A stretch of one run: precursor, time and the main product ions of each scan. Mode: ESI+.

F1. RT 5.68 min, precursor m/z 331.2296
149.1399 : 2; 271.2016 : 100; 271.2687 : 2; 272.2082 : 18; 274.1608 : 2; 276.9333 : 3; 292.9034 : 3; 312.8872 : 2; 312.9107 : 3; 314.6695 : 2; 315.1337 : 2; 329.0941 : 2; 329.1729 : 5; 329.2022 : 4; 329.3179 : 2; 331.2311 : 13.

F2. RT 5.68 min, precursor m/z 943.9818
239.0180 : 5; 257.8801 : 5; 341.8821 : 9; 349.0771 : 7; 420.7642 : 4; 433.9529 : 5; 455.9836 : 6; 483.3101 : 5; 486.7372 : 8; 523.8074 : 4; 530.7766 : 7; 542.7197 : 4; 587.2266 : 4; 603.2402 : 3; 605.8265 : 6; 648.2964 : 4; 690.7444 : 5; 691.7279 : 5; 714.6931 : 3; 732.8166 : 6; 793.7458 : 4; 811.6419 : 6; 816.4293 : 5; 820.2021 : 4; 822.7444 : 4; 823.0456 : 5; 829.8235 : 10; 831.7337 : 4; 848.5566 : 8; 888.6070 : 4; 894.9960 : 5; 912.6047 : 4; 929.6235 : 4; 941.5167 : 7; 942.1169 : 3; 943.9922 : 100.

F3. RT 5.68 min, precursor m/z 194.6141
105.0676 : 25; 117.0004 : 39; 121.1020 : 34; 133.0864 : 31; 143.0155 : 24; 153.0156 : 25; 161.0205 : 26; 161.1365 : 35; 165.9624 : 11; 173.8285 : 10; 174.1059 : 57; 174.9668 : 16; 176.9799 : 100; 183.1064 : 68; 183.8672 : 27; 185.8255 : 19; 192.0329 : 24.

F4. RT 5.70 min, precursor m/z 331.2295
97.0992 : 12; 100.0848 : 5; 103.0377 : 7; 149.0645 : 9; 155.1366 : 8; 161.0995 : 7; 186.0763 : 14; 195.0848 : 9; 211.1166 : 7; 237.2230 : 13; 271.2022 : 100; 272.2054 : 60; 272.8797 : 3; 274.1405 : 8; 275.1471 : 7; 291.8951 : 6; 297.1864 : 10; 303.2075 : 9; 311.1931 : 5; 311.2197 : 11; 312.9255 : 5; 315.2367 : 6; 322.6744 : 10; 329.2659 : 3; 331.2273 : 15.

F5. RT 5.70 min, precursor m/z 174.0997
133.9784 : 100; 154.9546 : 82; 156.9590 : 96; 174.0977 : 76.

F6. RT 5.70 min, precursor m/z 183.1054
141.9579 : 18; 156.1386 : 22; 159.9671 : 100.

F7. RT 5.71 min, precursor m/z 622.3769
103.0728 : 45; 117.0899 : 100; 133.0836 : 40; 147.1042 : 33; 164.9545 : 29; 169.0934 : 24; 194.1247 : 24; 223.1455 : 24; 245.9478 : 27; 259.0535 : 26; 263.8844 : 29; 275.1408 : 27; 305.8373 : 33; 306.1571 : 22; 311.1423 : 35; 315.1317 : 23; 319.0403 : 31; 323.8513 : 33; 350.8764 : 23; 363.8419 : 25; 390.8422 : 36; 393.2197 : 24; 400.2527 : 22; 423.2191 : 29; 453.2773 : 29; 461.8089 : 25; 499.8765 : 25; 504.2664 : 30; 549.1592 : 26; 564.3987 : 38; 589.0538 : 25; 597.3746 : 31; 599.8631 : 23; 619.8628 : 39; 619.9170 : 22; 620.4185 : 30.

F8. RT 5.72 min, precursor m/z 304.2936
91.0557 : 29; 149.1129 : 13; 211.2293 : 10; 212.2348 : 100; 225.0317 : 11; 230.9256 : 10; 244.9292 : 9; 249.0673 : 8; 266.2107 : 8; 273.1571 : 13; 279.9184 : 12; 285.1333 : 7; 297.1232 : 2.

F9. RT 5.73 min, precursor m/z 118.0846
118.0832 : 100.

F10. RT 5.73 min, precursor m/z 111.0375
81.9325 : 33; 87.0013 : 37; 88.0260 : 100; 99.0114 : 46; 99.0186 : 44.

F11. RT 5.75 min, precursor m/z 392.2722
154.1292 : 11; 182.0797 : 15; 227.0612 : 16; 233.1087 : 3; 236.0864 : 10; 272.8906 : 15; 305.1017 : 13; 310.8318 : 10; 319.8906 : 11; 324.1962 : 3; 325.2273 : 19; 329.2853 : 14; 351.1473 : 35; 352.9674 : 4; 358.8524 : 9; 365.8525 : 7; 366.0040 : 5; 366.9709 : 2; 367.1045 : 22; 367.1846 : 8; 367.3535 : 7; 369.1545 : 10; 370.8650 : 8; 386.1868 : 10; 388.8694 : 8; 390.2679 : 10; 392.2772 : 100.

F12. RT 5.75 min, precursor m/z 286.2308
104.0696 : 100; 138.0581 : 29; 210.8836 : 20; 222.8950 : 5; 240.9252 : 29; 268.2106 : 11; 268.9152 : 18; 269.2279 : 9; 269.2465 : 10.

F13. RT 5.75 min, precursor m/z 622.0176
121.0942 : 49; 199.0968 : 64; 200.0871 : 52; 200.1283 : 71; 206.9658 : 62; 229.9249 : 50; 254.0475 : 68; 289.1929 : 83; 298.8912 : 56; 309.2120 : 58; 311.1771 : 56; 316.9428 : 56; 330.3844 : 63; 349.1789 : 49; 361.3286 : 63; 368.8019 : 63; 408.2509 : 48; 419.2419 : 60; 420.3268 : 45; 420.3977 : 82; 420.8366 : 65; 422.0921 : 49; 422.8446 : 78; 423.3221 : 65; 429.3527 : 58; 430.8946 : 100; 464.8729 : 56; 518.9279 : 65; 522.2865 : 61; 525.1555 : 47; 554.4023 : 60; 561.3444 : 51; 564.2283 : 83; 571.2719 : 53; 605.1656 : 51; 606.4088 : 53.

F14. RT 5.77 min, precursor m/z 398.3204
97.1035 : 20; 170.1112 : 21; 205.0240 : 19; 223.1688 : 13; 263.1118 : 5; 264.1259 : 16; 310.9161 : 25; 314.8739 : 15; 325.1578 : 14; 330.1944 : 13; 339.2624 : 11; 342.1034 : 18; 368.8680 : 31; 372.1042 : 26; 380.3094 : 15; 383.4585 : 13; 386.7697 : 4; 388.9843 : 7; 396.2099 : 10; 396.2458 : 14; 398.3236 : 100.

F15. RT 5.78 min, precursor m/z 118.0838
98.9782 : 3; 100.0218 : 10; 118.0855 : 100.

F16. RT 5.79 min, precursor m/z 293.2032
97.1008 : 12; 105.0665 : 11; 138.0644 : 10; 204.1838 : 18; 210.1664 : 6; 212.9174 : 11; 214.8776 : 7; 244.9023 : 14; 257.2081 : 11; 266.9400 : 11; 267.0547 : 10; 268.9089 : 7; 275.2024 : 10; 276.1557 : 10; 276.9330 : 11; 286.8919 : 12; 293.2053 : 100.

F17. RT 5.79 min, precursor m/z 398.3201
125.0554 : 2; 131.0788 : 2; 161.0286 : 2; 182.1033 : 3; 183.1319 : 2; 218.1075 : 3; 240.0605 : 3; 296.2949 : 100; 297.2947 : 13; 298.2938 : 5; 299.8967 : 3; 310.9145 : 3; 325.2075 : 2; 329.1310 : 3; 333.8129 : 3; 340.1494 : 2; 351.1747 : 3; 353.2448 : 2; 367.8459 : 2; 376.0036 : 2; 377.2414 : 3; 379.0133 : 3; 383.2503 : 2; 387.8683 : 2; 396.3271 : 2; 398.3240 : 11.

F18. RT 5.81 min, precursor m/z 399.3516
296.2936 : 100; 297.2972 : 17.

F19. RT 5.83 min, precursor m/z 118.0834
86.8452 : 4; 118.0868 : 100.

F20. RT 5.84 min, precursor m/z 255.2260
101.0604 : 22; 121.0947 : 14; 123.1147 : 26; 153.1205 : 25; 163.1469 : 27; 168.0384 : 16; 168.1443 : 25; 176.9039 : 7; 181.1566 : 19; 203.9497 : 29; 217.9462 : 56; 218.9391 : 26; 219.2088 : 76; 220.2169 : 42; 231.0291 : 20; 236.1368 : 21; 237.2223 : 34; 238.2245 : 10; 239.1464 : 100.

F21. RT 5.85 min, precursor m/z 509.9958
83.0876 : 77; 87.0811 : 37; 133.0865 : 57; 141.0862 : 44; 145.1190 : 43; 151.1098 : 35; 161.1189 : 36; 165.1113 : 38; 213.1838 : 46; 223.1424 : 48; 225.1799 : 96; 227.2145 : 47; 244.1518 : 39; 334.9278 : 49; 353.1591 : 37; 362.7686 : 43; 376.9062 : 38; 401.2511 : 41; 404.9677 : 55; 414.7686 : 46; 422.1544 : 49; 429.1903 : 44; 453.0115 : 42; 482.2680 : 43; 486.4082 : 41; 490.8603 : 54; 491.2972 : 65; 491.4006 : 43; 493.3574 : 43; 493.7931 : 39; 498.4965 : 47; 499.1545 : 48; 507.4884 : 39; 507.5163 : 36; 508.0117 : 100; 508.3584 : 56.

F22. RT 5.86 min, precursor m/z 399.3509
89.0641 : 5; 97.1019 : 5; 109.0614 : 4; 126.0915 : 4; 143.0104 : 5; 159.0795 : 5; 166.0509 : 3; 184.9389 : 3; 227.0807 : 4; 234.1508 : 5; 235.1454 : 3; 236.8626 : 5; 250.8588 : 3; 258.1823 : 5; 263.0869 : 2; 287.0794 : 4; 291.8604 : 4; 296.2931 : 100; 297.2991 : 19; 321.1650 : 4; 329.8831 : 4; 351.3631 : 4; 353.1970 : 3; 356.2034 : 3; 359.0593 : 5; 359.8743 : 5; 363.2165 : 3; 375.4316 : 7; 377.1929 : 6; 379.1953 : 3; 383.1425 : 4; 383.2774 : 5; 391.9623 : 5; 397.2696 : 3; 397.3528 : 3; 399.3536 : 29.

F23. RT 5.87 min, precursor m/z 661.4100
117.0891 : 13; 133.0740 : 14; 165.0787 : 13; 174.1304 : 18; 180.1418 : 14; 221.1370 : 13; 227.0280 : 14; 255.1510 : 15; 282.1917 : 17; 287.2002 : 17; 303.1130 : 20; 313.1962 : 15; 329.1994 : 12; 348.1818 : 14; 352.3820 : 17; 352.7772 : 20; 355.1565 : 17; 391.3094 : 23; 406.1191 : 14; 417.2499 : 14; 437.2021 : 13; 443.1966 : 13; 447.2477 : 13; 467.1516 : 13; 471.3400 : 14; 477.1727 : 15; 489.2727 : 13; 503.4330 : 14; 555.2900 : 15; 570.8304 : 13; 579.3618 : 18; 585.4217 : 18; 595.2673 : 13; 602.8864 : 22; 658.8126 : 15; 661.4090 : 100.

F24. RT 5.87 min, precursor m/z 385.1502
109.1133 : 4; 133.0647 : 37; 133.1087 : 20; 143.1041 : 34; 147.0767 : 40; 207.0678 : 30; 225.0414 : 24; 237.1095 : 30; 255.2583 : 37; 261.1674 : 39; 262.1817 : 47; 263.0877 : 18; 269.1944 : 15; 270.1887 : 14; 278.0992 : 15; 279.1783 : 20; 287.1958 : 86; 289.1359 : 26; 290.9669 : 14; 297.3244 : 41; 305.2156 : 25; 320.8901 : 47; 324.0057 : 33; 324.2229 : 36; 339.3841 : 31; 349.1333 : 25; 349.8827 : 34; 366.2575 : 18; 366.2917 : 32; 367.1523 : 100; 368.1486 : 25; 368.3088 : 26; 368.9706 : 23; 369.1435 : 29; 377.1320 : 9; 383.2610 : 16.

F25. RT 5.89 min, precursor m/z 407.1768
107.0840 : 14; 215.1340 : 21; 215.9194 : 19; 237.2230 : 14; 250.1761 : 9; 267.0258 : 10; 268.1610 : 12; 286.0146 : 15; 296.8585 : 14; 306.3304 : 17; 307.1208 : 6; 312.9387 : 14; 326.1438 : 12; 332.8491 : 11; 334.8625 : 8; 339.1845 : 11; 349.0615 : 12; 355.2527 : 11; 358.8354 : 9; 369.1462 : 11; 369.8399 : 22; 370.8804 : 19; 372.2070 : 9; 374.3177 : 8; 377.8651 : 13; 378.2729 : 2; 385.1598 : 30; 386.9120 : 9; 388.8915 : 48; 389.8951 : 10; 389.9787 : 10; 390.2248 : 18; 396.9039 : 16; 407.1826 : 100.

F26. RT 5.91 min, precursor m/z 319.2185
137.9643 : 16; 144.0917 : 70; 181.0793 : 83; 197.9046 : 61; 223.9196 : 74; 224.0199 : 72; 248.9458 : 64; 258.0730 : 47; 266.9588 : 33; 290.9633 : 100; 300.1954 : 59; 316.3573 : 61; 317.2166 : 80; 317.2747 : 58.

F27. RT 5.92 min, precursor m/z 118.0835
116.0015 : 25; 118.0854 : 100.

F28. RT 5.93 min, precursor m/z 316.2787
99.9858 : 14; 106.0842 : 100; 145.0480 : 31; 149.0593 : 14; 189.9508 : 20; 223.0561 : 22; 224.8936 : 34; 230.9252 : 15; 240.1799 : 18; 242.9538 : 21; 245.0738 : 17; 255.2290 : 41; 258.1155 : 36; 260.9146 : 23; 261.1702 : 19; 269.9184 : 21; 287.8665 : 21; 295.0861 : 17; 298.2715 : 31; 299.2031 : 12; 300.1982 : 21; 306.2843 : 5.

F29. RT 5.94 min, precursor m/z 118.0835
100.0211 : 8; 104.0327 : 13; 118.0856 : 100.

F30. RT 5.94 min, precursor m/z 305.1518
212.2382 : 9; 235.0531 : 7; 245.0735 : 10; 263.1593 : 8; 302.9639 : 11; 305.1546 : 100.

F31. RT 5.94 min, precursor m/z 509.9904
152.0569 : 31; 175.0300 : 31; 213.9979 : 27; 215.1709 : 28; 228.1204 : 26; 245.0432 : 29; 259.1489 : 26; 272.9318 : 29; 292.9122 : 27; 310.8284 : 27; 321.1705 : 29; 335.2478 : 42; 336.1920 : 26; 338.2720 : 25; 339.9435 : 46; 341.9144 : 30; 341.9358 : 32; 379.2595 : 26; 381.8247 : 33; 401.8497 : 55; 406.4707 : 28; 422.8362 : 27; 439.2686 : 36; 467.0549 : 26; 472.6869 : 24; 475.2542 : 26; 479.2921 : 32; 488.5662 : 34; 498.4845 : 26; 498.9886 : 39; 505.2823 : 39; 507.4561 : 37; 507.5006 : 100; 508.0137 : 34; 508.2429 : 31; 508.3761 : 68.

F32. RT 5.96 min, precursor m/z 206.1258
149.0033 : 63; 167.0194 : 100; 182.0668 : 67; 199.0626 : 62.

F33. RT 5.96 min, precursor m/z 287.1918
85.1013 : 100; 112.1203 : 46; 167.1414 : 81; 220.9326 : 67; 225.2176 : 35; 231.0617 : 8; 246.1505 : 32; 266.1697 : 77; 271.2247 : 70; 271.2645 : 33; 271.3279 : 19; 282.1093 : 29; 284.0064 : 83; 285.1819 : 67.

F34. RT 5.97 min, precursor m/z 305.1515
92.9437 : 64; 107.0839 : 80; 147.1156 : 63; 163.1440 : 80; 173.0122 : 73; 189.0529 : 100; 204.0740 : 68; 211.1521 : 50; 213.2330 : 58; 216.2040 : 61; 230.1175 : 87; 245.0687 : 43; 259.1165 : 62; 266.8898 : 73; 277.9157 : 53; 279.1463 : 92; 287.1113 : 47; 287.2075 : 69; 289.2091 : 83; 293.1768 : 64; 303.1518 : 50; 303.2286 : 71.

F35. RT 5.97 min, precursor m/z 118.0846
100.0239 : 13; 100.9967 : 8; 118.0848 : 100.

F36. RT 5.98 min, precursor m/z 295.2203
101.0565 : 7; 143.1055 : 2; 145.0977 : 13; 179.1374 : 11; 240.9164 : 13; 254.8735 : 8; 275.2327 : 11; 276.9276 : 19; 279.2413 : 13; 281.2089 : 10; 285.0271 : 14; 293.1697 : 10; 293.2073 : 9; 295.2247 : 100.

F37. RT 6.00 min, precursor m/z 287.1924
153.1216 : 5; 193.1906 : 7; 239.0686 : 9; 240.2332 : 19; 246.1141 : 11; 248.9325 : 4; 264.9049 : 10; 265.1533 : 15; 267.1624 : 9; 287.1945 : 100.

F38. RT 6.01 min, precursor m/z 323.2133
105.0708 : 21; 145.1011 : 24; 189.0267 : 38; 190.0393 : 16; 191.1827 : 20; 245.0645 : 22; 263.8808 : 31; 273.0121 : 5; 277.0924 : 21; 285.1895 : 21; 295.0974 : 4; 307.1235 : 18; 307.2266 : 27; 318.9070 : 25; 321.2403 : 32; 323.2156 : 100.

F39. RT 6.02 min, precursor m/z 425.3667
85.1043 : 3; 112.0598 : 2; 166.9815 : 2; 209.0483 : 2; 209.0756 : 2; 219.2134 : 2; 224.1282 : 3; 263.0823 : 2; 283.2122 : 2; 295.8726 : 2; 302.2053 : 3; 309.0466 : 2; 320.2847 : 2; 321.3998 : 2; 322.3087 : 100; 323.3126 : 20; 337.2029 : 2; 347.2134 : 2; 360.2937 : 2; 365.2622 : 2; 369.1687 : 3; 369.2096 : 4; 375.8777 : 3; 399.1751 : 3; 400.1740 : 3; 405.1691 : 3; 407.3238 : 2; 417.2506 : 2; 423.2756 : 7; 425.3712 : 26.

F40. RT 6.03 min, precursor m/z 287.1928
95.0863 : 78; 109.1024 : 50; 127.1092 : 69; 149.1227 : 100; 184.9977 : 71; 262.9351 : 91; 276.9217 : 52.

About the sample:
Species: Homo sapiens
Mass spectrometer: maXis
Study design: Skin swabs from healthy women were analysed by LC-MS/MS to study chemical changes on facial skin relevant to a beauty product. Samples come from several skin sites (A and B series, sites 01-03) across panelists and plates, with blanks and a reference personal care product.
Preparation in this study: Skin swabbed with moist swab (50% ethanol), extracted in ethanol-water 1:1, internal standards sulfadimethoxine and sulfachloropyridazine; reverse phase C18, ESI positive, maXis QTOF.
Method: C18 reverse phase, ESI positive, maXis
Material: facial skin swab
Clinical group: healthy
Extract: ethanol-water 1:1
Study: Shiseido skin samples
